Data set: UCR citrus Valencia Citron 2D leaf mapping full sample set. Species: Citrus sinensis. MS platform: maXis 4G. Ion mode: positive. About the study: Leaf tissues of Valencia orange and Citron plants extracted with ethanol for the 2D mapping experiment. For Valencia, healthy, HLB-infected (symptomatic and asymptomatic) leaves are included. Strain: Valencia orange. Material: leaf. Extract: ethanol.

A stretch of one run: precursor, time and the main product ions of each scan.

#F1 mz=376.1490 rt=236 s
MZ Int.
130.0671 489
132.0661 83
152.9856 73
165.9928 70
169.0355 62
170.0647 156
177.0570 67
183.0954 91
197.0232 56
238.0559 75
247.0403 67
249.0906 73
261.0170 81
263.1123 56
266.1338 73
267.0934 65
268.0473 54
268.0982 62
270.0770 73
276.0969 70
285.0486 59
291.1090 94
293.1317 67
301.0498 91
314.0811 62
315.1934 59
322.0943 89
328.0925 65
351.1381 62
355.1353 94
357.1906 62
360.0839 83
363.1474 65
365.1542 81
374.1603 177
376.1477 1000

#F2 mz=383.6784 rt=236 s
MZ Int.
109.0983 80
130.0688 176
187.0845 83
188.9907 83
199.1511 70
211.0911 83
213.0988 83
215.9293 93
217.0931 80
219.1156 112
224.0738 70
240.0992 80
245.0730 80
252.1369 77
253.0834 119
258.1552 109
260.1390 125
264.0841 112
275.2000 74
297.0370 80
298.1592 119
304.1042 70
313.1425 74
326.1429 77
333.0536 83
340.1552 87
352.1552 74
361.0882 99
368.6749 106
369.1143 90
369.1725 74
374.6721 304
375.1360 99
375.1781 179
381.1505 83
383.6777 1000

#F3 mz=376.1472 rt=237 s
MZ Int.
105.0654 103
130.0644 356
131.0564 58
131.0662 86
148.0474 68
170.0584 92
171.0493 92
184.0657 51
193.0236 65
216.9900 75
222.1133 62
227.0870 75
244.1101 89
258.0492 79
261.0741 62
264.1060 62
270.0965 110
271.1038 92
314.0977 58
315.0786 86
323.0985 75
329.1483 62
334.6514 75
337.1757 106
337.7462 45
339.1947 58
341.1670 75
349.1051 58
355.1205 68
362.1549 113
376.1473 1000

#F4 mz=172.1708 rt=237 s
MZ Int.
88.0148 153
114.0910 79
122.0201 65
135.1135 116
172.1716 1000

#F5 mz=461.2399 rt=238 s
MZ Int.
105.0722 72
115.0570 98
123.1158 85
127.0399 65
172.1083 98
183.0882 52
188.8224 52
192.0704 91
207.1315 69
208.0504 85
208.1434 72
229.1261 98
242.0088 82
245.8948 59
246.0155 56
264.2169 59
271.1337 59
274.1341 62
277.0709 85
281.0305 59
281.1343 82
281.1765 1000
282.1444 98
282.1754 163
299.1771 167
313.0832 59
314.0444 56
339.1302 88
349.0964 72
365.1694 98
369.0389 82
376.1597 160
377.1395 105
386.1004 72
433.1724 72
453.1499 105

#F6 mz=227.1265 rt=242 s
MZ Int.
123.0798 109
158.0112 97
186.0987 71
187.1068 147
227.1286 1000

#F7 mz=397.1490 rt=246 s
MZ Int.
125.0635 68
134.0757 96
147.0788 128
149.9798 56
167.0872 72
198.9921 136
209.0809 80
266.8410 88
271.0212 84
282.1021 108
287.1118 116
313.0245 108
321.0217 88
325.1281 292
326.1306 48
373.1503 88
375.9667 88
397.1480 1000

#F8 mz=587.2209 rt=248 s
MZ Int.
109.0288 65
110.0311 68
117.0710 191
127.0378 61
129.0374 71
129.0709 97
145.0486 81
147.0398 71
149.0990 78
159.1187 1000
162.0722 84
165.0594 107
171.1177 214
175.0394 104
177.1285 204
201.1278 91
209.1019 71
221.1352 91
224.1204 81
225.1274 74
227.1294 71
242.0939 68
267.1339 61
273.0832 68
274.2201 104
279.0958 81
303.1602 207
317.0558 104
323.2764 110
326.9922 65
346.1174 74
371.1509 100
389.1591 113
410.2440 97
414.1778 65
575.2511 94

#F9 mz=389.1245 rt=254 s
MZ Int.
95.0491 61
147.1171 69
189.0229 59
191.0629 75
203.0579 45
207.0333 59
219.0865 67
226.0560 53
240.0779 48
255.1759 59
280.1429 75
285.0669 43
286.0796 53
287.1414 72
288.0610 72
289.0835 48
297.0312 48
297.0703 77
309.0571 64
313.0797 48
314.0641 59
327.0812 93
328.0805 51
331.0928 187
341.0547 75
348.0687 45
356.0908 99
357.0617 67
357.1407 56
359.0750 88
360.0963 80
373.0966 267
374.9905 48
387.2061 48
387.2410 48
389.1276 1000

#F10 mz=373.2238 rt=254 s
MZ Int.
107.0853 57
127.0742 68
128.9566 37
131.0017 44
139.0152 54
143.0016 46
147.0257 26
159.1092 37
174.0130 39
180.0753 81
196.0317 26
211.0634 111
213.1597 54
221.8896 81
223.0716 50
227.1252 35
229.0895 96
237.0634 74
244.1021 85
252.0885 129
267.1041 37
269.1801 44
292.0838 59
293.1380 126
311.0667 54
313.1941 57
318.1205 181
325.1256 377
326.1272 44
327.1281 46
328.0932 39
333.1200 41
351.1602 46
369.9142 41
371.2371 52
373.2187 1000

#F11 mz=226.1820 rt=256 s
MZ Int.
81.0685 130
95.0725 92
109.1021 84
114.0817 109
121.1036 113
123.1150 176
125.0974 88
139.1461 125
142.9559 88
163.1166 84
164.1511 155
169.0902 109
180.1772 205
190.1549 84
191.0984 167
198.1833 130
207.9802 92
208.1644 138
209.1558 193
226.1820 1000

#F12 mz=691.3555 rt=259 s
MZ Int.
85.0651 112
123.1128 93
131.0894 97
145.0540 93
149.1012 127
155.1124 112
159.1208 112
162.0586 90
165.0587 93
188.0648 82
195.1412 172
208.1279 90
214.0615 82
221.0753 86
227.1855 101
229.1128 82
251.1045 82
253.0966 86
269.1721 1000
283.1593 93
285.1337 119
303.0242 86
349.2418 153
350.2460 160
366.9990 82
367.2517 149
413.2177 138
426.6808 86
431.2187 86
468.1102 108
511.3051 358
513.0620 97
575.2465 108
584.1397 82
598.4270 90
689.1327 82

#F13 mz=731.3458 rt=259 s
MZ Int.
86.0956 44
148.0656 60
163.0625 51
177.0560 57
183.0044 64
207.0744 44
238.0790 46
243.0979 64
245.0625 57
249.1030 46
254.1190 46
285.1026 53
295.1519 53
330.0952 44
361.1023 46
367.2579 62
374.1582 82
396.9965 44
416.7278 49
418.1723 60
471.2330 68
483.2367 53
487.2199 62
489.6771 46
494.1980 57
515.6774 42
536.2977 55
569.2862 119
589.0852 49
633.2874 62
642.0502 49
660.3179 49
691.0372 57
727.3212 82
729.3516 75
731.3489 1000

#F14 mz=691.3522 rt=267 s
MZ Int.
107.0927 76
109.0957 73
127.0406 67
130.0607 87
133.0986 87
145.0898 67
159.1159 118
161.0864 115
162.1359 101
163.0654 73
177.1292 266
205.1968 59
217.1643 78
229.1421 73
239.1011 62
252.1766 92
256.9970 62
269.1745 1000
270.1795 140
273.1473 73
275.1822 70
297.0807 78
321.1683 84
322.1766 64
325.0677 59
335.1841 64
349.2505 98
367.2448 109
429.7328 59
453.1584 59
511.3216 98
643.2886 92
676.2283 73
685.8412 59
689.3420 81
689.3765 151

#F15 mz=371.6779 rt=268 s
MZ Int.
153.0193 46
163.0761 24
181.0110 63
299.0582 62
313.0712 29
314.0819 24
315.0883 141
327.0532 63
327.6507 48
328.0588 32
329.1045 42
340.6640 41
342.0774 21
343.0820 1000
344.0876 151
349.6622 34
357.0987 98
358.1048 63
359.1131 33
371.6777 264

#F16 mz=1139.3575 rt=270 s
MZ Int.
365.0658 36
373.1395 24
380.0932 20
395.1093 1000
396.1154 195
397.1256 29
578.1572 44
767.2344 208
768.2330 57

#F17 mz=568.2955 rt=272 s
MZ Int.
99.0443 1000
105.0346 108
143.0714 71
192.1138 63
195.1347 61
199.1226 58
235.1464 48
237.0826 48
258.1550 82
276.2078 79
294.0287 82
303.1318 56
340.1617 66
343.1389 140
345.0974 56
345.1273 82
347.1055 56
347.1535 69
367.0677 79
371.6839 98
407.1155 50
454.7007 71
471.2265 74
483.2031 74
487.1445 69
499.0757 53
509.0974 53
511.1857 77
526.9209 61
528.2125 90
534.1716 98
536.1688 66
559.1584 50
566.2562 63
566.3116 56
568.2947 484

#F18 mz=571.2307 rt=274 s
MZ Int.
81.0359 11
85.0293 12
105.0766 11
109.0350 15
115.0463 13
117.0721 115
127.0394 33
128.0602 17
129.0710 17
131.0884 56
141.0714 11
146.1097 14
147.0544 28
147.1185 16
148.1223 11
159.1178 393
160.1062 15
160.1204 27
167.0895 19
171.1196 22
177.1289 91
177.1898 14
183.1184 16
201.1274 20
230.1321 11
231.0499 19
249.0866 24
285.1509 26
305.1673 27
306.1795 12
323.1765 350
324.1781 57
355.1455 11
469.0267 16
491.2119 11
571.2313 1000

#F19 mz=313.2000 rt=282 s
MZ Int.
82.0365 42
131.0479 73
137.0868 108
152.9383 108
203.0872 104
221.0849 62
225.1673 112
228.0514 54
280.1314 54
282.0519 100
285.0972 108
297.9273 100
311.1812 227
313.2021 1000

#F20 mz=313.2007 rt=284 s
MZ Int.
109.1009 13
136.0105 17
149.0575 24
149.0817 18
157.1072 19
163.1131 14
183.0694 15
191.0195 11
197.0252 16
199.0249 13
213.1160 13
215.1811 11
226.0616 13
227.1359 18
230.9182 17
242.0271 12
252.0745 13
253.0798 11
254.0626 12
267.1725 14
268.0400 18
271.0961 24
271.1343 19
272.1579 13
275.0887 12
282.0652 24
282.1205 17
283.1303 11
285.0337 21
288.1267 17
289.0181 16
294.2427 11
295.1539 11
300.0635 37
311.1895 42
313.1991 1000

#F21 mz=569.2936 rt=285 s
MZ Int.
163.0816 77
193.0325 70
223.0957 77
224.9317 107
252.0856 77
258.0954 50
291.1835 81
318.9158 81
337.0518 77
349.2060 77
361.1577 64
366.0793 47
374.9218 74
398.7794 104
403.1139 138
428.9991 64
455.1213 74
457.1138 47
474.9832 81
532.1445 67
548.9440 101
551.2775 54
566.2691 50
567.1605 50
567.3161 101
569.2958 1000

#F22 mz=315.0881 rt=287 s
MZ Int.
151.0372 51
175.1180 33
197.0726 33
212.1425 42
226.0688 77
232.8555 33
235.1701 49
254.0560 106
255.0606 60
259.1724 36
271.0410 29
277.1820 31
279.0226 35
282.0529 190
283.0500 58
300.0717 122
301.0661 46
313.1124 33
313.2062 91
315.0898 1000

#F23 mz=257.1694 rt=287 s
MZ Int.
126.0636 78
132.9617 62
144.0811 170
145.0853 82
158.0627 177
169.0857 105
182.1289 85
184.1032 62
191.0016 157
192.0026 69
195.0376 85
205.0073 65
206.9767 98
207.0345 350
207.2577 65
208.0375 52
208.9925 75
209.0164 56
223.0046 46
223.0257 124
223.0672 931
225.0448 1000
226.0450 98
227.0249 212
228.0278 65
240.1989 39
252.9249 111
257.1724 343

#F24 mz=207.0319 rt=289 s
MZ Int.
105.9635 270
143.9503 188
144.0115 318
149.0630 270
162.9237 247
164.9731 212
165.9645 200
167.9493 282
183.9722 188
184.9396 212
185.9911 200
189.0184 200
190.9727 341
190.9952 1000
196.9783 270
198.9940 365

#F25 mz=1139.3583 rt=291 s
MZ Int.
365.0673 62
380.0905 38
395.1129 1000
396.1159 196
397.1198 34
767.2349 130
768.2382 48

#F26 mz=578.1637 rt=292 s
MZ Int.
170.0925 76
209.0285 66
217.1672 79
255.1608 66
269.9680 104
276.0285 98
279.1140 95
281.0224 63
299.0312 79
313.0094 76
326.0618 70
328.3256 76
329.1010 70
341.0609 70
350.0570 79
353.9809 123
357.0678 253
362.0640 98
362.2866 70
364.3056 85
365.2599 66
369.7805 114
370.0647 85
371.0600 876
372.0547 92
372.0797 63
373.1352 98
380.0862 73
386.0839 297
395.1147 209
417.0750 165
421.0401 76
444.9657 92
515.1849 63
576.2239 85
578.1660 1000

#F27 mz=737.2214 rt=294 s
MZ Int.
128.0638 25
140.0770 25
211.0910 29
214.1443 25
227.1353 30
313.1005 30
313.1205 29
323.0085 48
332.1599 29
335.0503 56
336.0566 25
345.0913 28
350.0760 28
365.0632 34
365.1043 714
365.2292 30
366.0631 70
366.1097 155
367.0651 33
367.1113 69
367.6631 28
371.1445 27
373.1222 28
380.0970 55
380.2434 37
382.9893 27
392.1027 32
395.1096 1000
396.0655 70
396.1154 279
397.1171 118
398.1238 38
504.1814 30
539.2841 32
693.3936 43
714.1496 27

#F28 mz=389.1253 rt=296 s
MZ Int.
89.0334 71
90.0401 102
107.0856 88
170.9562 58
177.0501 78
177.1032 48
182.9179 48
245.0311 92
256.0368 54
257.0465 68
259.0607 61
268.1552 88
273.1852 68
283.0100 54
301.0585 88
312.9224 41
313.2222 129
315.0540 71
316.0654 102
327.0432 54
329.0302 61
331.0738 44
332.0981 51
343.0496 58
344.0518 68
347.1122 54
357.0921 51
358.0856 85
359.0775 939
360.0872 160
364.9511 48
373.0756 105
387.2362 347
389.1207 1000

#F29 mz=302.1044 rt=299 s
MZ Int.
107.0889 103
187.1477 74
190.1258 44
199.0642 85
203.1482 63
204.9406 111
215.0373 85
223.1015 66
228.0302 81
240.0675 59
242.2482 59
243.0530 78
244.0666 136
254.0402 66
256.0616 85
260.0269 81
268.0617 125
269.0690 122
272.0559 373
284.1578 63
286.8763 63
287.0763 184
287.1394 63
288.0466 85
288.1054 55
295.9190 96
302.1047 1000

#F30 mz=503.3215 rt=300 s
MZ Int.
127.0464 39
146.9662 22
230.9717 43
231.1078 43
233.1763 61
259.1540 46
271.1579 33
274.9270 36
303.0977 42
328.1136 16
345.2485 37
362.9250 21
369.0808 27
383.1495 33
398.1826 56
399.0834 16
403.1974 39
407.1728 36
415.2142 30
432.1942 46
445.1245 31
456.8186 42
464.0325 27
465.5081 27
474.2139 30
483.3189 22
501.2603 27
501.3045 39
501.7512 22
503.3197 1000

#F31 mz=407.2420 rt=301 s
MZ Int.
102.0581 15
142.0805 16
212.1063 18
233.0271 25
239.0880 16
277.1768 19
277.2168 27
288.0958 17
314.7938 17
323.0675 18
335.1301 20
357.1522 44
357.6621 20
364.6635 24
366.1586 48
366.2358 27
366.6614 29
369.1831 28
371.8347 16
373.1318 28
373.1578 29
374.1611 16
376.9049 16
378.7442 23
385.1299 23
389.1983 15
405.2291 287
407.2406 1000

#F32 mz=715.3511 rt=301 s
MZ Int.
85.0278 21
154.0935 26
158.9955 21
177.1660 20
259.2133 37
260.2206 23
293.0574 20
319.0854 20
331.1065 26
350.0907 19
355.1808 25
357.1615 21
359.1324 33
360.1446 19
363.0865 29
374.1508 20
375.1276 26
387.1252 21
407.1516 21
463.1603 39
479.1676 20
483.2063 32
493.1553 19
494.1609 20
495.5933 21
553.3092 47
555.3069 30
560.2606 29
567.3196 25
577.2627 24
710.5067 22
712.3569 52
712.4598 19
712.8563 68
713.3452 20
715.3531 1000

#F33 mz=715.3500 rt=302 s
MZ Int.
121.0989 44
127.0404 60
149.0110 62
170.1206 42
170.9558 60
202.0170 50
233.0621 48
259.2015 64
269.1069 44
275.0771 48
284.0837 62
302.0925 50
310.0333 62
347.1052 42
351.2818 50
352.2449 44
379.0852 50
437.1284 83
446.1134 58
458.0921 44
464.3556 48
485.2298 46
493.1606 102
535.1851 46
538.2440 48
553.3030 168
554.0739 46
554.3617 52
585.6906 46
589.2504 52
610.6254 44
617.2693 56
684.6878 48
711.3054 44
713.8381 48
715.3547 1000

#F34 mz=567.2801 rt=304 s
MZ Int.
97.0985 49
130.0889 76
203.0528 67
215.1430 64
245.0302 55
266.0104 109
274.1362 55
292.0835 67
292.6902 79
300.3176 43
309.0735 55
317.2108 67
332.9883 79
341.1429 55
351.2489 46
366.2205 67
396.6505 49
457.7502 55
477.2487 58
525.0234 43
565.2713 49
567.2826 1000

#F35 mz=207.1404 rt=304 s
MZ Int.
79.0547 115
83.0522 153
93.0729 77
94.0759 50
95.0473 54
105.0237 56
107.0859 103
109.0645 52
113.1005 50
119.0835 54
121.1032 107
123.0799 59
132.0542 63
135.0838 123
146.1095 69
147.0844 56
152.0400 61
152.0587 82
160.0624 67
161.1340 111
163.1260 63
164.0497 111
165.0133 56
167.9628 103
171.1238 100
178.0953 52
183.0753 56
183.1007 56
183.9756 157
188.1552 50
189.1301 98
191.0716 73
203.0646 75
207.1391 1000

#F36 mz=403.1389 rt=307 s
MZ Int.
105.0330 45
105.0727 33
165.1027 36
178.0326 53
231.0656 42
240.0864 47
285.0604 33
287.0609 55
308.0328 44
313.1070 35
314.0450 47
315.0482 75
317.3250 40
323.0568 38
324.0634 30
327.0894 62
330.0854 38
339.0923 62
341.0971 41
345.0518 41
345.1006 68
351.0908 55
353.0712 52
354.0688 75
357.0621 118
359.1086 46
369.0966 120
370.1066 119
371.1146 53
373.0945 560
374.0931 83
375.0626 30
376.1059 30
387.1193 129
388.1054 127
403.1419 1000

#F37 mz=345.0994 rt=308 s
MZ Int.
97.0691 38
117.0702 49
133.0679 46
150.0631 38
166.9915 38
169.0304 36
175.0176 65
181.0085 52
185.0585 36
213.0585 41
214.0625 36
217.0549 34
226.2157 65
231.0677 57
245.0822 57
247.0159 41
258.0705 38
272.0353 38
286.0479 178
286.1564 38
287.0550 59
288.0562 59
300.0648 47
301.0691 204
302.0781 57
306.2087 39
313.0755 38
314.0707 39
315.0544 237
316.0612 64
326.0827 56
329.0863 34
330.0685 177
332.0802 36
343.1222 46
345.0995 1000

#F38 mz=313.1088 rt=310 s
MZ Int.
95.0861 42
105.0371 62
117.0304 62
143.1056 52
149.0591 39
157.0986 42
177.1254 23
205.1133 71
237.0645 69
255.0706 96
267.0925 58
269.0815 148
271.0891 58
277.1387 64
277.1838 29
293.2148 42
294.1285 67
295.9709 46
297.0760 119
297.9368 58
298.0438 52
298.0866 220
299.0897 83
300.1001 48
311.1524 64
313.1101 1000

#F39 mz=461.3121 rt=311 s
MZ Int.
151.0779 45
159.0074 41
223.1373 34
239.1153 45
252.0825 52
292.1292 52
321.1038 32
325.1143 54
330.0502 47
331.1142 65
339.0658 29
366.1072 47
371.2510 56
398.9666 45
427.2589 36
442.1284 59
454.1516 47
459.2344 32
459.2955 155
461.3105 1000

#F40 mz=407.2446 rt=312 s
MZ Int.
97.0325 40
99.0861 33
105.0540 72
109.0677 51
165.0059 42
170.0343 58
171.0449 75
187.9291 47
198.0520 44
201.1621 49
211.0259 49
216.0935 103
226.0502 273
228.0428 44
238.8718 26
241.0723 437
242.0742 37
243.0826 49
243.9969 61
253.1126 47
258.0393 58
303.0765 35
303.9536 58
309.1639 49
345.1333 47
358.1003 49
388.2564 42
405.1529 93
407.2435 1000
